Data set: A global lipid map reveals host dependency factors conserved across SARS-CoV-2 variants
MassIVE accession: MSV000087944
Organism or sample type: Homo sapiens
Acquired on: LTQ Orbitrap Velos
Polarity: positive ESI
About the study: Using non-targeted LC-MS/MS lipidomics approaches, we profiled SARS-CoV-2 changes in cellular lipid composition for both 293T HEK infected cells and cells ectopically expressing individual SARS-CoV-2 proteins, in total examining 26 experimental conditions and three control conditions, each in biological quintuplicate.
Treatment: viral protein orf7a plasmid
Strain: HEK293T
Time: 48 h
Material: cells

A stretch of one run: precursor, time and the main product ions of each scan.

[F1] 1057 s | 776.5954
MZ | 184.117 | 437.295 | 463.303 | 577.532 | 591.540 | 603.636 | 635.689 | 717.756 | 718.673 | 733.363
RA | 9.9 | 2.6 | 2.7 | 100.0 | 60.9 | 11.4 | 3.3 | 7.2 | 32.6 | 5.1

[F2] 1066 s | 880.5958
MZ | 107.054 | 114.966 | 184.075 | 285.344 | 343.767 | 465.239 | 468.217 | 470.476 | 508.726 | 509.206 | 590.459 | 727.164 | 776.910 | 793.479
RA | 4.1 | 4.5 | 8.5 | 4.4 | 4.8 | 11.1 | 4.3 | 5.6 | 4.8 | 15.4 | 4.9 | 5.2 | 4.8 | 100.0

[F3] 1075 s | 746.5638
MZ | 184.044 | 185.051 | 186.038 | 622.586
RA | 100.0 | 28.0 | 10.3 | 6.3

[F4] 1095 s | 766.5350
MZ | 184.035 | 583.491 | 623.497 | 624.637 | 625.663 | 706.436 | 707.686
RA | 2.4 | 11.7 | 4.0 | 11.0 | 64.8 | 2.1 | 100.0

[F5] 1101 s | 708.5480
MZ | 184.054 | 184.074 | 185.078 | 186.079
RA | 2.0 | 100.0 | 26.8 | 11.2

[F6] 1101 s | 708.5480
MZ | 184.038 | 185.047 | 186.046
RA | 100.0 | 27.7 | 12.3

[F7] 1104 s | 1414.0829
MZ | 706.559 | 707.551 | 708.527 | 720.518 | 721.542 | 722.533 | 889.578 | 890.590 | 891.591 | 1355.030
RA | 69.1 | 100.0 | 59.5 | 8.6 | 16.2 | 8.1 | 3.3 | 6.8 | 4.2 | 6.1

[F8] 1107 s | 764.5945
MZ | 184.048 | 579.611 | 622.243 | 623.546 | 705.958 | 706.643 | 735.081 | 746.627
RA | 22.1 | 12.1 | 2.3 | 100.0 | 3.3 | 24.1 | 2.5 | 26.3

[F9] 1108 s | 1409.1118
MZ | 685.617 | 703.576 | 704.396 | 705.693 | 706.611 | 717.606 | 720.618 | 886.644 | 888.645 | 889.655
RA | 2.3 | 62.0 | 2.9 | 4.9 | 75.3 | 3.2 | 9.3 | 2.8 | 15.9 | 100.0

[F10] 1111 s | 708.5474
MZ | 184.074 | 185.078 | 186.079
RA | 100.0 | 27.7 | 11.7

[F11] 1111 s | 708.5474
MZ | 184.035 | 185.036 | 186.036
RA | 100.0 | 31.9 | 13.7

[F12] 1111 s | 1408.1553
MZ | 367.250 | 685.528 | 686.630 | 702.331 | 703.657 | 704.660 | 705.637 | 718.603 | 885.358 | 886.561 | 887.702 | 888.661
RA | 3.2 | 2.5 | 4.0 | 2.5 | 62.1 | 100.0 | 43.5 | 2.4 | 2.1 | 34.6 | 72.1 | 46.3

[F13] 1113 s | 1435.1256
MZ | 685.617 | 702.506 | 703.571 | 717.572 | 728.618 | 732.534 | 746.627 | 914.011 | 915.542
RA | 2.5 | 3.0 | 54.4 | 3.2 | 2.0 | 81.7 | 9.5 | 3.1 | 100.0

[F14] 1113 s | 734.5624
MZ | 184.033 | 185.037 | 186.047
RA | 100.0 | 29.6 | 10.3

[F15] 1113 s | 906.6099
MZ | 564.783 | 650.511 | 651.648 | 754.667 | 774.922 | 787.480 | 814.373 | 846.745 | 847.712 | 888.887
RA | 25.8 | 31.0 | 44.8 | 4.5 | 16.8 | 44.2 | 5.9 | 100.0 | 47.8 | 11.8

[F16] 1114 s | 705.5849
MZ | 184.074 | 185.078 | 186.079
RA | 100.0 | 28.5 | 13.0

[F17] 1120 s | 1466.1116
MZ | 732.563 | 733.576 | 734.563 | 746.622 | 747.563 | 748.629 | 915.658 | 916.599 | 917.584 | 1407.070
RA | 56.3 | 100.0 | 52.1 | 7.6 | 12.9 | 9.0 | 3.0 | 6.6 | 4.0 | 5.1

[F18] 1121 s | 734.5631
MZ | 184.039 | 185.055 | 186.058
RA | 100.0 | 32.1 | 11.3

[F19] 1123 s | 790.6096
MZ | 184.026 | 524.208 | 591.594 | 603.788 | 605.544 | 649.495 | 731.767 | 732.551
RA | 64.0 | 6.1 | 3.4 | 2.1 | 16.7 | 20.9 | 6.7 | 100.0

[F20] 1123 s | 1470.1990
MZ | 720.655 | 721.720 | 732.563 | 733.583 | 738.638 | 739.758 | 746.582 | 747.584 | 752.797 | 753.746 | 835.732 | 915.086 | 915.730 | 916.653
RA | 2.3 | 2.8 | 85.2 | 73.7 | 64.8 | 54.8 | 6.4 | 7.2 | 2.6 | 3.3 | 2.0 | 24.7 | 74.7 | 100.0

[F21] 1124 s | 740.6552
MZ | 184.074 | 185.062 | 186.062 | 599.604 | 722.184 | 722.802
RA | 100.0 | 30.5 | 11.8 | 7.9 | 2.6 | 16.8

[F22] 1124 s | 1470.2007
MZ | 720.784 | 732.537 | 733.606 | 738.081 | 738.718 | 746.638 | 752.590 | 915.549 | 916.438
RA | 2.1 | 78.8 | 2.7 | 9.2 | 51.9 | 9.0 | 3.2 | 100.0 | 3.7

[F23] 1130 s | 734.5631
MZ | 184.022 | 185.046 | 186.029 | 482.360
RA | 100.0 | 29.4 | 12.2 | 2.9

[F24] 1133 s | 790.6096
MZ | 183.990 | 591.526 | 604.751 | 605.558 | 649.498 | 730.530 | 731.634 | 732.546
RA | 11.0 | 2.3 | 3.9 | 29.8 | 100.0 | 3.1 | 5.2 | 22.1

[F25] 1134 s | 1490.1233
MZ | 732.511 | 746.582 | 758.536 | 772.547 | 915.575 | 941.641 | 1431.025
RA | 90.5 | 11.5 | 100.0 | 13.5 | 5.8 | 4.2 | 5.1

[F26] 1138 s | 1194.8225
MZ | 563.245 | 619.300 | 675.372 | 728.569 | 729.282 | 731.434 | 784.570 | 785.334 | 787.466 | 840.898 | 843.508 | 897.000 | 899.587 | 953.325
RA | 21.2 | 24.3 | 41.2 | 16.4 | 58.0 | 61.9 | 38.7 | 63.6 | 14.3 | 100.0 | 11.6 | 48.6 | 11.8 | 9.5

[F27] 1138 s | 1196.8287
MZ | 219.175 | 563.231 | 564.234 | 565.237 | 619.294 | 620.297 | 621.299 | 675.357 | 676.359 | 677.362 | 732.422 | 733.424 | 788.484 | 901.614
RA | 60.3 | 67.6 | 100.0 | 52.3 | 36.5 | 63.7 | 35.5 | 33.5 | 64.9 | 38.7 | 69.1 | 59.5 | 30.6 | 33.6

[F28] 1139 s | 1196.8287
MZ | 675.333 | 676.406 | 729.479 | 730.344 | 731.370 | 732.452 | 733.441 | 785.162 | 786.256 | 787.285 | 841.207 | 842.368 | 843.427 | 898.360
RA | 35.4 | 35.9 | 51.5 | 61.6 | 56.9 | 59.4 | 34.0 | 64.9 | 89.8 | 45.3 | 63.0 | 100.0 | 42.2 | 47.0

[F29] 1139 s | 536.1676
MZ | 91.058 | 149.046 | 167.056 | 221.086 | 223.065 | 225.044 | 239.096 | 281.053 | 299.063 | 341.020 | 344.978 | 355.072 | 359.030 | 415.039
RA | 4.3 | 37.1 | 20.7 | 7.0 | 8.3 | 3.9 | 7.5 | 33.2 | 100.0 | 4.7 | 20.8 | 2.8 | 16.0 | 34.2

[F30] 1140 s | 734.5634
MZ | 184.030 | 185.004 | 186.009
RA | 100.0 | 25.4 | 11.0

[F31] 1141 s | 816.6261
MZ | 95.086 | 184.074 | 324.029 | 339.296 | 401.986 | 577.213 | 595.657 | 631.568 | 635.768 | 645.869 | 675.532 | 720.596 | 722.856 | 753.253
RA | 6.9 | 100.0 | 7.2 | 7.2 | 6.5 | 6.6 | 7.0 | 64.3 | 7.3 | 6.4 | 11.7 | 7.0 | 6.9 | 9.1

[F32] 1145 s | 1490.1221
MZ | 732.592 | 746.567 | 758.607 | 759.284 | 772.629 | 915.627 | 941.740 | 1431.192
RA | 99.2 | 11.4 | 100.0 | 2.4 | 14.1 | 4.4 | 6.1 | 5.7

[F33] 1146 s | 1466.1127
MZ | 731.701 | 732.592 | 733.592 | 734.566 | 746.614 | 747.590 | 748.653 | 915.260 | 916.517 | 917.625 | 1406.507 | 1407.193
RA | 3.3 | 55.4 | 100.0 | 55.0 | 7.9 | 13.6 | 8.1 | 2.1 | 8.1 | 3.8 | 2.1 | 3.2

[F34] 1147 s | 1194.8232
MZ | 563.272 | 619.365 | 675.403 | 727.872 | 729.220 | 731.489 | 784.990 | 787.509 | 839.695 | 841.110 | 895.982 | 897.220 | 899.650 | 953.243
RA | 20.2 | 27.2 | 44.1 | 16.1 | 65.6 | 60.4 | 100.0 | 11.7 | 17.2 | 82.0 | 12.8 | 36.8 | 13.3 | 11.8

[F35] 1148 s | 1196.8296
MZ | 676.341 | 729.124 | 730.220 | 731.274 | 732.426 | 733.425 | 785.237 | 786.261 | 787.303 | 841.272 | 842.247 | 843.325 | 898.270 | 899.434
RA | 39.2 | 49.8 | 76.5 | 69.1 | 62.2 | 36.8 | 60.1 | 98.0 | 49.2 | 64.9 | 100.0 | 62.9 | 46.5 | 41.8

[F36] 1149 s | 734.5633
MZ | 183.998 | 184.996 | 186.000
RA | 100.0 | 28.5 | 12.4

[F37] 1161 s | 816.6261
MZ | 184.057 | 631.637 | 632.575 | 675.575 | 757.744 | 758.711
RA | 3.3 | 100.0 | 2.0 | 11.2 | 3.3 | 23.2

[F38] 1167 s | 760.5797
MZ | 184.074 | 185.078 | 186.079
RA | 100.0 | 22.3 | 8.5

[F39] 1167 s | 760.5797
MZ | 184.022 | 185.037 | 186.024 | 478.223 | 506.198 | 701.579
RA | 100.0 | 23.1 | 8.0 | 3.8 | 2.4 | 4.2

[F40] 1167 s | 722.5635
MZ | 184.075 | 185.078 | 186.079 | 722.560
RA | 100.0 | 25.9 | 11.3 | 6.0

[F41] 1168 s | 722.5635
MZ | 184.081 | 185.100 | 186.097 | 598.564 | 705.528
RA | 100.0 | 30.5 | 14.2 | 11.2 | 2.9

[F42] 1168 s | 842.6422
MZ | 643.584 | 657.578 | 659.675 | 701.523 | 741.578 | 760.505 | 782.803 | 783.546 | 784.637
RA | 7.3 | 96.2 | 13.4 | 63.7 | 3.6 | 20.7 | 18.6 | 100.0 | 79.4

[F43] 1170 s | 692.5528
MZ | 184.075 | 185.078 | 186.079 | 692.557
RA | 100.0 | 25.7 | 12.0 | 6.5

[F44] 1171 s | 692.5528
MZ | 184.013 | 185.023 | 186.008 | 451.335 | 452.269
RA | 100.0 | 35.7 | 13.4 | 3.2 | 3.9

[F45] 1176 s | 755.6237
MZ | 184.029 | 185.032 | 186.058 | 572.579 | 695.542 | 696.568
RA | 100.0 | 25.6 | 8.1 | 2.5 | 2.8 | 11.2

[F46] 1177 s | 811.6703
MZ | 184.036 | 185.079 | 186.087 | 207.999 | 464.318 | 506.289 | 528.324 | 529.278 | 627.698 | 714.619 | 724.611 | 752.671 | 753.592 | 768.612
RA | 36.6 | 6.0 | 5.7 | 7.0 | 5.3 | 6.1 | 4.7 | 6.8 | 5.1 | 14.4 | 4.0 | 8.1 | 100.0 | 7.8

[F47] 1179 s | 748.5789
MZ | 184.078 | 185.096 | 186.092 | 624.698
RA | 100.0 | 28.1 | 10.5 | 2.3

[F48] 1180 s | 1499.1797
MZ | 745.893 | 746.626 | 747.589 | 752.764 | 753.673 | 760.602 | 767.661 | 929.661 | 936.722 | 1440.279
RA | 7.5 | 93.2 | 3.9 | 10.5 | 100.0 | 13.2 | 14.1 | 5.2 | 5.7 | 5.1

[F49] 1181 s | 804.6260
MZ | 121.102 | 184.074 | 339.293 | 346.712 | 511.456 | 524.696 | 547.192 | 570.153 | 605.549 | 619.570 | 644.146 | 663.537 | 755.883 | 788.712
RA | 2.3 | 100.0 | 2.4 | 2.6 | 2.3 | 2.7 | 2.4 | 2.4 | 15.8 | 13.1 | 2.3 | 4.6 | 2.4 | 2.7

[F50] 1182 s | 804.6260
MZ | 184.031 | 605.598 | 619.593 | 663.642 | 745.482 | 746.616 | 761.632
RA | 4.4 | 100.0 | 82.8 | 21.5 | 5.3 | 65.3 | 4.7

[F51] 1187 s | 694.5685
MZ | 184.074 | 185.078 | 186.079
RA | 100.0 | 30.0 | 12.1

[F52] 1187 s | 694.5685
MZ | 184.032 | 185.049 | 186.080
RA | 100.0 | 31.2 | 14.6

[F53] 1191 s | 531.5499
MZ | 259.314 | 271.208 | 271.314 | 289.325
RA | 13.6 | 2.0 | 100.0 | 19.6

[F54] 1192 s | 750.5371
MZ | 266.312 | 267.319 | 364.301 | 365.286 | 366.284 | 385.328 | 386.304 | 387.303 | 732.519
RA | 3.6 | 4.8 | 79.9 | 100.0 | 43.2 | 24.5 | 47.0 | 32.3 | 35.3

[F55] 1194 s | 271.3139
MZ | 67.093 | 79.013 | 81.110 | 82.045 | 85.984 | 95.129 | 95.970 | 107.122 | 111.149 | 121.138 | 137.177 | 159.178 | 253.153 | 254.311
RA | 26.9 | 20.5 | 7.5 | 100.0 | 23.2 | 35.1 | 5.1 | 24.6 | 17.3 | 27.7 | 5.7 | 32.7 | 3.0 | 44.4

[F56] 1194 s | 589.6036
MZ | 153.000 | 233.248 | 237.061 | 251.255 | 265.291 | 307.305 | 347.397 | 457.164 | 513.560 | 531.595 | 532.483 | 535.554 | 553.524 | 571.796
RA | 7.1 | 7.6 | 13.7 | 20.9 | 26.4 | 15.8 | 8.4 | 18.6 | 70.8 | 100.0 | 8.5 | 16.2 | 9.6 | 7.9

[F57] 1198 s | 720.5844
MZ | 184.054 | 184.074 | 185.078 | 186.079
RA | 2.2 | 100.0 | 25.0 | 10.3

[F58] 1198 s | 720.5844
MZ | 184.066 | 185.049 | 186.058 | 677.495
RA | 100.0 | 28.7 | 13.4 | 5.8

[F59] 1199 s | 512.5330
MZ | 121.101 | 127.130 | 173.030 | 258.307 | 270.308 | 271.314 | 288.319 | 289.325 | 353.854 | 463.711 | 494.521 | 495.527 | 508.193 | 512.536
RA | 2.7 | 2.7 | 3.4 | 9.7 | 100.0 | 36.3 | 21.4 | 59.0 | 2.8 | 2.9 | 3.0 | 4.7 | 2.9 | 23.5

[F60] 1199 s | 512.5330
MZ | 242.249 | 270.333 | 271.333 | 288.336 | 289.337 | 482.559 | 493.590 | 494.575 | 495.577
RA | 10.4 | 100.0 | 70.2 | 15.1 | 28.2 | 15.3 | 6.1 | 66.5 | 60.8
